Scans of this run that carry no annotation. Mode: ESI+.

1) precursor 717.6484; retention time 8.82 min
59.0644 30
88.1179 12
184.0742 66
368.3405 24
576.5004 26
602.5183 100
657.6395 38
657.6618 22
699.6198 30
700.4825 41

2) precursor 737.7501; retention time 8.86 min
88.1134 42
264.2674 6
614.6281 2
632.6329 35
650.6415 16
737.7462 100

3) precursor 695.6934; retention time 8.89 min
88.1123 2
264.2684 20
282.2794 4
580.5386 30
602.6208 3
614.6226 8
632.6334 100
650.6431 38
660.5986 12

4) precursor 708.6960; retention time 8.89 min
59.0641 30
264.2678 2
614.6213 1
632.6321 11
650.6454 2
706.4285 1
708.6948 100

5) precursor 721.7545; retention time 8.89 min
88.1129 24
184.0728 2
580.5365 10
606.5586 31
634.6523 13
640.6359 2
658.6587 16
676.6667 7
686.6157 8
721.7499 100

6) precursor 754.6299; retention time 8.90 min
184.0747 3
379.3767 4
613.5547 8
633.6385 25
634.6317 4
651.6480 4
672.6241 100
695.4589 3
713.3878 34
754.6259 57

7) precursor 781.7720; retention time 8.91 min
132.1386 100
722.4983 2
746.6113 2
781.7725 93

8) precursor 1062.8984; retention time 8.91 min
309.2942 2
413.2658 15
672.6283 100
975.7451 10
975.7988 7
1004.7990 13
1045.8323 10
1062.9030 38

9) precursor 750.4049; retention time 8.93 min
88.1133 3
709.3779 100
750.4044 19

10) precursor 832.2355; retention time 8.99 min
184.0732 14
221.0825 3
281.0493 4
341.0187 2
355.0699 19
415.0392 3
429.0901 3
503.1038 3
577.1247 1
832.2368 100

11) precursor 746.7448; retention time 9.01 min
88.1138 18
102.1284 9
184.0735 32
369.3474 7
425.3582 14
605.5469 100
631.5657 19
711.6258 19
729.6002 7
729.6451 12

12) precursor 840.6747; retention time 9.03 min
339.2895 8
365.3042 3
393.3348 2
476.3843 3
502.4001 8
655.5628 20
677.6405 3
699.6627 8
782.5743 2
840.6783 100

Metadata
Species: Homo sapiens
Genotype: ACADM knockdown (shACADM6)
Strain: GSC 8-11
Material: cultured cells
Dataset: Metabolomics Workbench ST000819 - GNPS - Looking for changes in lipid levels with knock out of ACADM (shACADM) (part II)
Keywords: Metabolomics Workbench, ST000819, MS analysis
